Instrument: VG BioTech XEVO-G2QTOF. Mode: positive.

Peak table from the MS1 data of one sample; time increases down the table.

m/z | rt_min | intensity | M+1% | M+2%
449.109 | 10.40 | 2.0e2 | - | -
160.986 | 10.40 | 1.6e2 | - | -
195.995 | 10.40 | 1.5e2 | - | -
174.955 | 10.40 | 1.5e2 | - | -
281.250 | 10.40 | 1.3e2 | - | -
91.508 | 10.40 | 1.2e2 | - | -
142.990 | 10.41 | 2.0e2 | - | -
253.212 | 10.41 | 1.3e2 | - | -
297.243 | 10.42 | 1.6e2 | - | -
149.022 | 10.42 | 1.7e2 | - | -
279.228 | 10.42 | 1.6e2 | - | -
109.521 | 10.43 | 2.3e2 | - | -
129.513 | 10.43 | 1.7e2 | - | -
153.958 | 10.43 | 1.6e2 | - | -
160.984 | 10.43 | 1.4e2 | - | -
190.957 | 10.44 | 2.6e2 | - | -
221.969 | 10.44 | 2.5e2 | - | -
279.232 | 10.44 | 1.5e2 | - | -
284.908 | 10.44 | 2.8e2 | - | -
106.087 | 10.44 | 1.7e2 | - | -
156.990 | 10.46 | 2.5e2 | - | -
355.103 | 10.46 | 1.2e2 | - | -
182.961 | 10.47 | 3.1e2 | - | -
147.931 | 10.47 | 2.7e2 | - | -
281.249 | 10.47 | 2.3e2 | - | -
255.213 | 10.48 | 3.9e2 | - | -
255.232 | 10.48 | 2.9e2 | - | -
102.127 | 10.48 | 1.8e2 | - | -
153.126 | 10.48 | 1.7e2 | - | -
156.995 | 10.48 | 1.7e2 | - | -
439.194 | 10.48 | 1.6e2 | - | -
440.193 | 10.48 | 1.2e2 | - | -
140.998 | 10.48 | 2.6e2 | - | -
149.026 | 10.48 | 1.2e2 | - | -
173.131 | 10.49 | 4.3e2 | - | -
284.906 | 10.49 | 2.5e2 | - | -
101.072 | 10.49 | 1.6e2 | - | -
185.988 | 10.49 | 1.4e2 | - | -
131.530 | 10.50 | 3.1e2 | - | -
224.990 | 10.50 | 1.4e2 | - | -
354.931 | 10.50 | 1.4e2 | - | -
149.022 | 10.50 | 1.8e2 | - | -
439.183 | 10.50 | 1.6e2 | - | -
129.514 | 10.50 | 1.2e2 | - | -
101.069 | 10.50 | 2.0e2 | - | -
99.511 | 10.50 | 1.3e2 | - | -
91.504 | 10.51 | 3.4e2 | - | -
188.955 | 10.51 | 2.9e2 | - | -
221.971 | 10.51 | 2.8e2 | - | -
160.984 | 10.51 | 2.1e2 | - | -
195.991 | 10.51 | 1.6e2 | - | -
190.958 | 10.52 | 2.4e2 | - | -
143.957 | 10.52 | 1.6e2 | - | -
281.253 | 10.52 | 2.0e2 | - | -
301.210 | 10.52 | 1.9e2 | - | -
255.201 | 10.52 | 1.2e2 | - | -
114.015 | 10.55 | 2.0e2 | - | -
171.148 | 10.55 | 1.9e2 | - | -
354.407 | 10.55 | 1.7e2 | - | -
142.992 | 10.55 | 1.6e2 | - | -
79.020 | 10.55 | 1.5e2 | - | -
130.047 | 10.55 | 1.3e2 | - | -
85.076 | 10.55 | 2.4e2 | - | -
91.500 | 10.55 | 1.9e2 | - | -
129.511 | 10.55 | 1.4e2 | - | -
149.931 | 10.56 | 2.9e2 | - | -
102.128 | 10.56 | 2.1e2 | - | -
153.130 | 10.56 | 1.5e2 | - | -
267.274 | 10.56 | 2.9e2 | - | -
188.958 | 10.56 | 2.8e2 | - | -
286.905 | 10.56 | 1.6e2 | - | -
449.108 | 10.56 | 1.5e2 | - | -
110.021 | 10.56 | 1.9e2 | - | -
129.514 | 10.56 | 1.5e2 | - | -
85.076 | 10.57 | 1.5e2 | - | -
281.249 | 10.57 | 1.7e2 | - | -
255.207 | 10.57 | 1.6e2 | - | -
160.981 | 10.58 | 2.2e2 | - | -
221.975 | 10.58 | 1.4e2 | - | -
149.929 | 10.58 | 2.2e2 | - | -
163.039 | 10.58 | 4.0e2 | - | -
284.912 | 10.58 | 2.5e2 | - | -
140.996 | 10.59 | 2.6e2 | - | -
132.534 | 10.60 | 1.6e2 | - | -
171.143 | 10.60 | 1.3e2 | - | -
354.405 | 10.60 | 1.5e2 | - | -
101.071 | 10.60 | 2.1e2 | - | -
199.168 | 10.60 | 1.3e2 | - | -
171.151 | 10.61 | 1.6e2 | - | -
147.932 | 10.61 | 2.4e2 | - | -
190.954 | 10.61 | 2.0e2 | - | -
111.117 | 10.61 | 1.7e2 | - | -
91.506 | 10.62 | 2.9e2 | - | -
188.955 | 10.62 | 1.9e2 | - | -
91.503 | 10.62 | 2.5e2 | - | -
106.088 | 10.63 | 1.7e2 | - | -
156.993 | 10.63 | 1.6e2 | - | -
256.919 | 10.63 | 1.3e2 | - | -
190.963 | 10.63 | 1.2e2 | - | -
255.234 | 10.63 | 3.0e2 | - | -
